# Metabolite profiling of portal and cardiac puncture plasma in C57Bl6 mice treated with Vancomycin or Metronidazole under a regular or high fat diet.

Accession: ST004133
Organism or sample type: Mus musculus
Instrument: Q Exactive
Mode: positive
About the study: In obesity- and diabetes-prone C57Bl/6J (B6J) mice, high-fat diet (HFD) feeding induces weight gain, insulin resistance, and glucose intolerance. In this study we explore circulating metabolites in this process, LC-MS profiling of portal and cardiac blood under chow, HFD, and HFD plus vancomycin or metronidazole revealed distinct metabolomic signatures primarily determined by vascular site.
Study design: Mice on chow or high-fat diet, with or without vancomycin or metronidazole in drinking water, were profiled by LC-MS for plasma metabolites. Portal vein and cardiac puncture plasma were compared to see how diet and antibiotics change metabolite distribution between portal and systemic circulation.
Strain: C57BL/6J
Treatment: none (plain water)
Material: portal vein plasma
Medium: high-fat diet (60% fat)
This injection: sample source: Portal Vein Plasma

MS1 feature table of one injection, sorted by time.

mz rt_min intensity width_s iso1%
347.121 3.83 1.4e5 17 21
369.349 3.84 2.4e5 4 -
248.111 3.86 2.0e5 14 -
132.044 3.86 1.4e5 10 -
230.101 3.87 4.5e5 11 12
89.059 3.87 2.7e5 17 -
158.059 3.87 1.4e5 10 -
194.065 3.88 2.2e5 16 -
86.060 3.94 2.1e5 8 -
168.122 3.96 7.1e5 5 -
480.275 3.96 6.6e5 13 29
188.073 3.96 5.5e5 23 -
498.285 3.96 6.8e5 13 30
755.553 3.96 2.8e5 9 49
448.334 3.99 2.0e5 13 -
139.049 4.00 1.1e6 10 7
267.178 4.00 4.2e5 14 -
284.205 4.00 2.0e5 14 -
477.355 4.01 1.5e5 12 53
121.039 4.05 4.4e5 10 -
153.090 4.07 1.9e5 7 -
107.052 4.08 1.8e5 11 -
327.137 4.08 1.8e5 8 -
171.101 4.08 2.8e5 9 -
183.075 4.09 3.1e5 10 -
194.047 4.11 1.3e6 8 -
138.090 4.11 1.5e5 11 -
669.175 4.11 3.9e5 10 43
214.179 4.11 3.7e5 8 -
283.173 4.11 2.4e5 70 -
617.174 4.11 2.0e5 10 -
719.156 4.11 1.4e5 5 38
88.039 4.11 1.4e5 7 -
178.052 4.12 2.9e5 7 -
474.840 4.12 2.5e5 9 -
149.022 4.12 1.5e5 69 -
130.049 4.12 1.2e6 10 -
202.070 4.12 4.6e5 16 -
484.785 4.12 2.8e5 7 -
664.156 4.12 2.7e5 5 47
480.833 4.12 2.4e5 10 20
501.867 4.12 1.5e5 8 -
172.096 4.12 1.5e5 9 -
194.065 4.13 8.1e5 10 10
189.061 4.13 4.4e5 12 -
190.106 4.13 4.4e5 8 -
478.792 4.13 3.5e5 7 14
146.055 4.13 3.4e5 6 -
147.075 4.13 3.4e5 8 -
232.189 4.13 2.0e5 7 -
135.064 4.13 2.0e5 6 -
480.789 4.13 9.2e5 7 -
116.053 4.13 7.8e5 7 12
503.865 4.13 3.6e5 9 16
717.158 4.13 3.5e5 5 38
104.045 4.13 2.9e5 9 -
134.057 4.13 2.6e5 7 -
147.050 4.13 2.5e5 11 -
225.158 4.13 2.1e5 7 -
697.205 4.13 1.4e5 8 -
479.830 4.13 2.5e6 10 -
342.246 4.13 2.0e5 12 -
178.118 4.13 1.4e5 5 -
134.063 4.15 1.5e6 7 -
267.057 4.15 1.1e6 7 -
482.787 4.15 9.1e5 7 -
505.863 4.15 3.9e5 9 -
86.096 4.15 1.6e5 3 -
503.048 4.16 3.0e5 36 -
177.038 4.16 1.7e5 9 -
470.348 4.16 3.2e5 12 -
499.368 4.16 2.1e5 11 -
94.065 4.17 1.5e5 61 -
155.042 4.17 2.0e5 7 -
441.828 4.17 1.8e5 9 -
162.054 4.18 3.7e5 10 17
130.060 4.18 3.4e5 24 -
470.849 4.18 1.7e5 12 39
501.051 4.19 5.5e5 34 -
159.028 4.19 4.3e5 10 -
158.080 4.19 3.8e5 7 -
141.017 4.19 1.4e6 10 7
441.327 4.19 3.5e5 11 -
144.065 4.19 2.9e5 16 -
707.069 4.19 2.2e5 39 -
495.060 4.19 2.0e5 29 -
85.039 4.20 1.6e5 18 -
391.050 4.20 4.0e5 44 -
499.054 4.21 6.8e5 43 -
713.060 4.22 1.7e6 49 -
717.054 4.22 8.0e5 48 -
719.052 4.22 3.4e5 46 -
210.058 4.22 1.9e5 13 -
204.085 4.23 4.6e5 13 -
442.057 4.23 3.7e5 46 -
180.101 4.23 1.7e5 7 -
246.078 4.23 6.9e5 14 13
271.090 4.23 2.2e5 10 -
395.045 4.23 2.1e5 44 -
711.063 4.24 1.5e6 47 -
